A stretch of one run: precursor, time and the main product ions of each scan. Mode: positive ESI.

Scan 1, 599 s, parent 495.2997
242.2836 4
270.3241 2
413.2668 6
414.2671 5
495.2997 100

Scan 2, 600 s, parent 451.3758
336.3265 6
413.2685 45
414.2704 6
451.3749 100

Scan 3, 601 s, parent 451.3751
413.2693 30
449.3448 8
451.3743 100

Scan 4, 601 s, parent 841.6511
301.1385 8
413.2675 100
414.2688 20
415.2731 8
451.2937 5
451.3755 57
452.3806 28
453.3862 7

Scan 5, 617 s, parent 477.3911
419.3473 3
461.3644 6
475.3615 3
477.3910 100

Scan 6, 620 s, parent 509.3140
184.8928 17
451.7805 18
471.7912 46
509.3120 100

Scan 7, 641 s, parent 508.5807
172.1028 5
470.3620 7
508.5807 100

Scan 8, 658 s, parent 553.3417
282.3175 4
441.2174 20
442.2172 7
497.2794 100
498.2839 41
499.2784 6
550.4590 6
550.6257 7
551.6239 6
553.3355 6

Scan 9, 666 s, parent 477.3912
251.0430 6
419.2378 3
475.3260 5
477.3904 100

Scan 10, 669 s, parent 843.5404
503.2443 99
504.2457 36
505.2534 14
521.2549 27
522.2531 10
565.2446 100
566.2464 42
567.2469 15
841.6870 10
843.5389 59

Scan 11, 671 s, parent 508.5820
469.3263 10
508.5833 100

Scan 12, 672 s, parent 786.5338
123.0940 12
124.0870 100
125.0871 11
337.1049 7
621.4792 7
664.4521 7
786.5423 4

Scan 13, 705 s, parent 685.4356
165.1145 8
685.4360 100

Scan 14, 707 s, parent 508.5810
256.2654 7
256.3030 5
284.2922 8
469.3816 18
505.4237 24
506.4285 13
508.5842 100

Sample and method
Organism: Cyanobacteria
Instrument: maXis
Study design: A library of fractions from cyanobacterial collections was profiled by LC-MS/MS for natural product discovery on plates 32, 33 and 34. Runs are fractions of different collections plus solvent blanks; no experimental groups are compared.
Data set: Cyanobacteria Plate 32 33 34
Keywords: cyanobacterial extracts
MassIVE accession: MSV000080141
